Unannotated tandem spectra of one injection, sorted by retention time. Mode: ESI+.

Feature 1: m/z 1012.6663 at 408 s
104.1106 7
438.2925 53
439.2953 11
480.3361 49
481.3445 12
496.3397 12
502.3196 28
503.2962 7
503.3396 5
511.3699 6
518.3174 9
522.3518 100
523.3571 23
530.3239 19
531.3298 9
532.3335 15
534.3474 5
544.3294 69
545.3386 22
546.3434 5
572.3668 12
573.3786 8

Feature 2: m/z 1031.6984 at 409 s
104.1066 7
184.0717 25
185.0763 3
480.3440 5
502.3185 2
504.3365 2
510.3522 28
511.3535 6
512.3653 3
522.3522 100
523.3561 32
524.3617 7
544.3324 16
545.3352 3
548.3685 3
596.3708 2
1031.7006 11

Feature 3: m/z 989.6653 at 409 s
104.1058 4
184.0728 15
339.2856 4
480.3415 18
481.3109 2
481.3503 3
502.3152 2
504.3416 3
510.3502 15
511.3586 3
522.3526 100
523.3541 34
524.3603 6
544.3333 6

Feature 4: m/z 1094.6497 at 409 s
104.1078 9
339.2617 2
339.2882 2
480.3243 3
485.2621 4
496.3300 2
502.3112 3
504.3392 2
522.2856 3
522.3505 100
523.3096 3
523.3564 22
524.2870 3
524.3242 3
524.3787 3
525.3720 2
544.3391 14
545.3328 4
570.3501 6
572.3672 27
573.3701 8
1092.7069 3

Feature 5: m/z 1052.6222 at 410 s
104.1091 5
480.3161 42
481.3424 11
482.3096 4
496.3277 5
497.3322 3
502.3266 4
522.3542 78
523.3573 31
524.3577 3
532.3053 4
532.3381 3
544.3355 100
545.3361 30
546.2816 3
546.3612 7
548.3880 4
549.3787 3
572.3694 32
573.3701 11
574.3814 4
594.3427 4

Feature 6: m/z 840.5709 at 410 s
104.1079 24
485.2613 26
486.2647 8
544.3345 100
545.3411 31
546.3365 8

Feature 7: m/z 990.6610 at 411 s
104.1074 5
184.0716 12
339.2897 3
464.3104 16
465.3135 6
468.3066 6
480.3065 4
480.3419 6
504.3417 3
510.3513 4
522.3525 100
523.3557 72
524.3578 14
525.3568 3
528.3087 2
530.3216 4
532.3366 2
544.3362 5

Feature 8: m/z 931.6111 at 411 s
173.0200 3
292.2968 7
293.3016 2
310.3086 5
311.3111 3
327.2864 17
328.2873 5
446.2993 7
447.3047 3
450.2963 10
464.3104 100
465.3140 41
466.3203 9
467.3237 2
468.3062 45
469.3060 6
544.3325 3

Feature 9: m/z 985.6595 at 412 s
104.1074 6
184.0725 7
464.3099 12
465.3126 3
504.3425 2
522.3524 100
523.3549 26
524.3583 5

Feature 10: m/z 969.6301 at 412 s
104.1079 5
184.0708 11
292.2959 6
365.3028 30
366.3068 10
446.2993 5
464.3093 81
465.3126 20
468.3017 5
486.2895 12
488.3085 18
490.2831 6
502.3203 5
506.3216 76
507.3282 22
508.2752 14
508.3722 31
509.3753 6
510.3524 100
511.3540 14
522.3505 12
523.3550 5

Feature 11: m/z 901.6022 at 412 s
104.1044 5
142.0283 5
173.0172 3
184.0719 7
285.2962 5
292.3005 7
310.3065 7
311.3105 4
327.2848 7
420.2782 7
438.2948 57
439.2944 12
446.3052 6
464.3102 100
465.3109 17
466.3152 10
468.3171 4
502.3192 4
522.3501 4
533.3322 4
544.3404 11
545.3696 3

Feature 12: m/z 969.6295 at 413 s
104.1069 6
184.0733 8
365.3004 13
366.3072 3
464.3116 28
465.3132 4
486.2962 3
488.3105 5
492.3422 3
506.3237 27
507.3268 7
508.2761 4
508.3718 15
509.3720 4
510.3527 100
511.3540 12
522.3560 2
532.3353 2

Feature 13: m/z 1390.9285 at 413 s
464.3121 100
465.3134 25
466.3172 5
468.3072 5
927.6191 10
928.6276 7

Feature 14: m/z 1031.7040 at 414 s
104.1075 22
184.0739 13
339.2805 7
464.3158 18
506.3177 11
507.3543 4
508.3766 11
510.3537 100
511.3558 23
512.3493 4
522.3510 69
523.3566 24
524.2931 5
524.3625 6
532.3332 6
544.3321 7
548.3683 4
570.3529 16
572.3697 19
573.3646 4
1027.6918 4
1031.6978 20

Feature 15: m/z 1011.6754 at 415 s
104.1073 7
184.0723 11
506.3568 16
507.3613 5
508.3733 3
510.3534 24
511.3611 5
530.3613 2
532.3388 4
544.3347 4
546.2764 4
548.3692 100
549.3735 30
550.3752 6

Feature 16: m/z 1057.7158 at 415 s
104.1079 17
184.0715 13
464.3096 6
506.3552 13
507.3647 6
508.3707 7
510.3535 49
511.3562 14
530.3605 3
532.3334 14
533.3399 6
544.3395 4
545.3459 2
546.2721 2
548.3687 100
549.3702 28
550.3696 6
570.3521 5
595.2888 2
1053.7297 4
1054.7140 3
1057.7188 19

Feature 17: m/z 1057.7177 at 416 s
104.1077 13
184.0730 13
464.3122 8
506.3566 13
507.3585 8
508.3699 5
510.3512 46
511.3572 10
530.3500 4
532.3323 16
533.3358 4
548.3667 100
549.3694 35
550.3742 9
570.3453 8
571.3597 3
595.2810 2
1053.7230 7
1054.7391 4
1055.7206 3
1057.7112 17

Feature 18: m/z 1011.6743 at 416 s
104.1075 7
184.0723 10
365.2983 3
488.3068 3
506.3557 40
507.3593 10
508.3681 4
510.3520 33
511.3589 3
530.3614 3
532.3322 3
544.3333 2
546.2773 6
548.3677 100
549.3704 34
550.3723 4

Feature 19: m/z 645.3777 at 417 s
122.0611 7
134.0611 2
140.0700 7
152.0703 17
170.0786 6
188.0903 55
189.0941 6
206.1015 15
207.1032 3
220.0342 11
221.0351 3
294.0728 7
324.0855 2
341.3011 100
342.3041 22
343.3046 2
542.3184 8
543.3226 4
560.3311 22
561.3352 6
590.3412 3
608.3505 4

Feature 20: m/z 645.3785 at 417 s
106.0629 3
122.0624 7
140.0725 10
152.0710 16
170.0792 6
188.0902 57
189.0940 6
206.1012 12
220.0340 7
250.0436 3
294.0722 8
295.0724 3
341.3014 100
342.3060 25
542.3201 9
543.3198 4
560.3311 25
561.3345 9
590.3397 5
608.3573 5

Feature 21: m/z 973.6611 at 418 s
95.0879 4
104.1085 26
184.0723 17
365.3047 11
366.3057 6
464.3125 38
465.3157 17
468.3039 6
488.3120 7
492.3408 5
506.3528 58
507.3551 26
508.2775 4
508.3534 6
510.3495 100
511.3550 27
512.3583 7
522.3615 4
528.3284 5
544.3320 6
548.3743 9
570.3498 14

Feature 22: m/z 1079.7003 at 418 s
104.1075 26
365.3003 9
473.2593 10
506.3339 33
507.2788 7
507.3496 13
508.3647 9
510.3511 38
512.2604 7
528.3365 14
529.3409 7
530.3560 10
532.3345 29
533.3311 10
548.3742 19
549.3724 14
558.3560 6
570.3478 100
571.3504 41
572.3666 19
617.2483 7
1079.6951 13

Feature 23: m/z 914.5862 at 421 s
104.1082 32
184.0673 5
369.1966 5
452.3002 5
464.3201 9
489.1827 5
491.2386 5
511.2811 36
528.3888 4
570.2659 7
570.3499 100
571.2873 5
571.3527 18
592.3248 4
595.2682 4

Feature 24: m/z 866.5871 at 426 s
86.0965 2
146.9812 4
184.0727 3
341.3029 4
487.2759 24
488.2831 5
546.3516 100
547.3553 27
548.3632 3

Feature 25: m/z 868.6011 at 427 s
146.9819 8
341.3038 2
487.2774 24
488.2795 9
546.3501 100
547.3533 28
548.3624 5

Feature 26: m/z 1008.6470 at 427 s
184.0724 65
185.0760 4
482.3224 3
524.2975 3
524.3680 100
525.3721 34
526.3760 6
529.2476 2
546.3455 3

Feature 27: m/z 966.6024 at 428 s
216.0627 3
313.2697 8
341.3021 51
342.3068 14
421.2677 5
464.3111 21
465.3135 6
482.3206 100
483.3250 28
484.3255 6
546.3466 4

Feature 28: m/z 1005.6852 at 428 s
184.0726 50
185.0751 3
482.3205 5
524.3682 100
525.3723 28
526.3746 4

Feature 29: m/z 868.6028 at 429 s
146.9797 4
341.3028 3
487.2753 26
488.2798 9
546.3512 100
547.3541 33
548.3477 2
548.3775 4

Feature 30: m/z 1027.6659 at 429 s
104.1106 2
146.9820 4
184.0725 19
341.3010 5
482.3233 5
483.3247 2
487.2781 6
506.3533 3
526.2946 3
546.2863 4
546.3517 100
547.3533 32
548.3606 7
549.3724 4

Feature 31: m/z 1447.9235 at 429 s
464.3106 3
482.3218 100
483.3254 29
484.3281 5
963.6396 27
964.6430 15
965.6462 5

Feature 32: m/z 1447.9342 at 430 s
464.3102 3
482.3208 100
483.3242 28
484.3263 5
963.6395 31
964.6437 17
965.6439 6

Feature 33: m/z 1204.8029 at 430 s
341.3028 3
464.3109 2
482.3223 100
483.3235 24
484.3283 3
963.6428 33
964.6450 19
965.6376 5

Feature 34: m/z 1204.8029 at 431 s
464.3087 4
482.3203 100
483.3230 23
484.3275 4
963.6353 25
964.6390 17
965.6489 4

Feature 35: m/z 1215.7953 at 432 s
341.2621 2
341.2961 4
464.3013 4
472.9015 2
482.2301 4
482.3203 100
483.3220 22
484.3400 8
504.3034 68
505.2987 10
525.3747 3
734.5521 3
963.5545 4
963.6324 24
964.6478 11
965.6421 4
985.6171 13
986.6141 10
987.6248 4
990.5956 3

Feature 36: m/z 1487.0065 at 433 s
524.3671 100
525.3713 26
526.3762 5
1005.6851 33
1006.6867 17
1007.6878 5
1047.7286 3

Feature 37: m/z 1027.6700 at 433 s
104.1072 8
184.0709 3
487.2787 4
524.3680 13
525.3693 4
546.3499 100
547.3551 29
548.3569 6

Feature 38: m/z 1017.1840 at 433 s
482.3233 7
483.3192 3
496.3376 2
504.3033 6
524.2983 4
524.3689 100
525.3726 35
526.3791 5
546.3508 64
547.3503 16
548.3655 3

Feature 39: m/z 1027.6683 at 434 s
104.1080 6
184.0708 4
487.2792 6
524.3676 12
525.3702 3
546.3512 100
547.3536 24
548.3559 6
550.3950 2

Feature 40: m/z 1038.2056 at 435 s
104.1092 3
184.0728 2
524.3687 70
525.3019 2
525.3725 20
526.3818 6
527.3791 2
546.3526 100
547.3545 26
548.3621 6
1027.6730 4

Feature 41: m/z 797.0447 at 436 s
104.1074 17
184.0736 6
487.2787 9
506.3581 3
524.3690 94
525.3728 28
526.3738 5
546.3497 100
547.3542 37
548.3582 4

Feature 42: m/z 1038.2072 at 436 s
104.1011 2
184.0730 2
524.3699 100
525.3738 47
526.3218 2
526.3759 16
527.3687 5
546.3503 81
547.3560 25
548.3539 5
627.4931 3
1027.6700 8
1028.6642 4
1029.6788 3

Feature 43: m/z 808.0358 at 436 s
104.1088 19
184.0704 5
487.2777 5
524.3673 11
525.3599 2
546.3512 100
547.3546 27
548.3509 4
549.3560 3
550.3881 3
572.3715 2

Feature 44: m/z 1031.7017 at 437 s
104.1074 5
184.0714 6
487.2720 2
506.3585 2
508.3365 3
524.3675 100
525.3713 27
526.3722 6
546.3495 25
547.3546 9
550.3793 2

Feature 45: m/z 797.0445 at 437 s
104.1073 22
184.0733 10
487.2785 8
488.2733 3
506.3612 4
524.3686 88
525.3701 28
526.3749 5
546.2861 4
546.3495 100
547.3557 27
548.3613 6

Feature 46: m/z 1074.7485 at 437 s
104.1071 4
487.2786 3
524.3717 32
525.3735 14
526.3809 3
546.2689 2
546.3505 100
547.3531 39
548.3586 9
550.3867 9
551.3859 4
1069.7183 7
1070.7191 49
1071.7277 20
1072.7234 10
1074.7444 12

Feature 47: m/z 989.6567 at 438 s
104.1088 5
184.0676 5
341.2642 4
341.3040 24
342.2992 7
367.3213 22
368.3216 7
421.2696 4
464.3079 12
465.3059 6
482.3216 56
483.3225 16
490.3217 18
504.3016 17
505.3047 8
508.3372 100
509.3423 19
510.3461 5
524.3671 43
525.3704 11
546.3456 15
547.3540 5

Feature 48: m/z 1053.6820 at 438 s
104.1074 8
184.0733 7
341.3008 8
342.3039 2
487.2791 2
506.3586 2
507.3561 2
524.3683 100
525.3710 63
526.3101 5
526.3732 21
527.3795 3
546.3513 41
547.3537 10
548.3600 2
1048.7432 6
1049.7445 9
1050.7454 4

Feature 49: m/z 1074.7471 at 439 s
104.1077 29
184.0715 8
487.2749 12
488.2810 3
524.3141 2
524.3672 38
525.3799 10
526.3812 4
546.2843 3
546.3502 100
547.3546 50
548.3586 16
549.3557 3
550.3876 26
551.3954 11
552.3925 3
1069.7144 2
1070.7144 11
1071.7290 8
1074.7517 7

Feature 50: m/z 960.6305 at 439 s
104.1088 7
147.0975 4
184.0717 10
341.3025 54
342.2987 7
421.2670 4
464.2560 3
464.3046 11
465.3202 4
482.3236 40
483.3243 10
496.3393 3
503.2552 4
506.3634 4
524.2808 3
524.3683 100
525.3707 26
526.3152 4
526.3724 11
527.3896 3
546.3587 12
547.3496 8

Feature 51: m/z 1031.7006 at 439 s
104.1077 8
184.0724 5
341.3026 4
367.3197 3
504.3063 5
508.3371 14
509.3468 3
524.3683 100
525.3721 25
526.3725 5
546.3511 26
547.3592 9
548.2951 4
548.3691 2
550.3855 27
551.3850 7

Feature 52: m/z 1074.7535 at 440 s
104.1080 20
184.0723 14
487.2817 4
506.3626 2
524.3688 63
525.3701 26
526.3695 3
532.3727 2
546.3504 75
547.3540 36
548.2938 7
548.3528 6
549.3640 2
550.3836 100
551.3879 24
552.3914 8
572.3688 7
627.4631 3
653.4942 2
1070.7285 7
1071.7159 4
1074.7495 21

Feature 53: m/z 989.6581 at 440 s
104.1069 7
184.0748 12
216.0640 7
341.3032 15
367.3217 20
368.3182 6
466.3287 12
467.3322 7
482.3232 39
483.3215 8
490.3221 8
504.3001 20
507.2653 7
508.3372 43
509.3383 12
524.3696 100
525.3672 23
546.3528 17
547.3481 10
550.3812 24
551.3895 9
572.3657 6

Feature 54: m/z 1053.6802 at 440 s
104.1079 12
184.0725 9
341.3034 20
342.3024 3
421.2718 2
487.2746 3
506.3541 3
524.3686 100
525.3708 50
526.3104 13
526.3699 12
527.3182 4
527.3791 3
530.3197 4
546.3496 39
547.3535 10
548.2876 4
550.3854 17
551.3858 4
572.3669 17
573.3701 5
1049.7419 4

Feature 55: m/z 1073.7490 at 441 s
104.1078 8
184.0714 11
524.3674 51
525.3713 15
526.3701 3
546.2839 2
546.3488 37
547.3527 13
548.2922 5
548.3528 3
550.3842 100
551.3896 25
552.3931 4
572.3702 3
627.4683 2
1069.7190 3
1070.7245 4
1073.7499 29

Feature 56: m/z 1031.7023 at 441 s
104.1095 13
184.0737 8
341.2979 4
367.3188 3
490.3221 4
504.3000 6
507.2724 2
508.3354 12
509.3412 6
524.3679 70
525.3691 19
526.3079 4
526.3771 3
546.3505 38
547.3519 11
548.2943 7
548.3527 5
549.3019 4
550.3823 100
551.3875 28
552.3965 3
572.3666 5

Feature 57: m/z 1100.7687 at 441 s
104.1084 14
184.0724 9
341.3059 2
524.3668 10
525.3718 3
532.3709 6
546.3453 14
547.3535 11
548.3431 3
550.3852 100
551.3876 27
552.3837 6
572.3669 43
573.3703 16
574.3708 4
574.4042 3
654.4869 4
1095.7351 3
1096.7343 8
1097.7471 5
1100.7631 18

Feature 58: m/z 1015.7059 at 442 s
104.1076 9
184.0724 12
341.2975 2
488.3041 2
508.3457 3
524.3669 7
532.3675 3
546.3483 12
547.3527 5
548.2985 8
549.3003 4
550.3835 100
551.3885 30
552.3903 7
572.3695 5
573.3710 2

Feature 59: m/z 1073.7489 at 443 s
104.1083 11
184.0710 6
524.3689 32
525.3734 11
546.3515 27
547.3533 7
548.2923 6
548.3633 2
549.2955 2
550.3834 100
551.3878 23
552.3891 5
572.3703 4
1073.7476 16

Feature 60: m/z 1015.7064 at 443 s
104.1069 6
184.0715 6
341.3052 3
488.3144 2
524.3691 3
532.3674 2
546.3522 9
547.3486 3
548.2920 12
550.3852 100
551.3876 29
552.3886 7
572.3666 6

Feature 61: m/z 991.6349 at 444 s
104.1071 5
184.0745 6
294.3145 4
312.3211 4
341.3018 18
342.3054 5
421.2727 4
466.3254 100
467.3315 25
468.3317 8
482.3239 4
506.3599 3
508.3132 4
524.3686 57
525.3700 16
526.3095 12
526.3732 3
546.3485 8
550.3847 5
551.3851 3
572.3637 7
573.3737 3

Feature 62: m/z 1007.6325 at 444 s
104.1079 12
184.0761 6
216.0571 6
260.0540 5
341.3030 61
342.3031 8
421.2724 11
464.3070 13
482.3235 100
483.3256 18
508.2945 11
524.3701 53
525.3719 21
526.2606 7
526.3123 33
526.3740 5
527.3191 7
546.3513 18
548.2986 5
570.2805 7
572.3656 25
573.3569 7

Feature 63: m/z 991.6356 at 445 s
104.1058 3
106.0495 3
184.0744 4
294.3116 4
312.3219 3
341.3027 24
343.3069 2
421.2747 3
448.3158 6
464.3041 3
466.3275 100
467.3294 28
508.3015 5
524.3660 26
525.3815 5
526.3170 7
527.3207 3
546.3461 4
548.2907 3
550.3888 2
551.3926 4
572.3651 3

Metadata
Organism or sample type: Mus musculus
Acquired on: maXis 4G
Extract: methanol-water (7:3)
Treatment: vehicle
Material: colon
Project: Bile acids gavage experiment
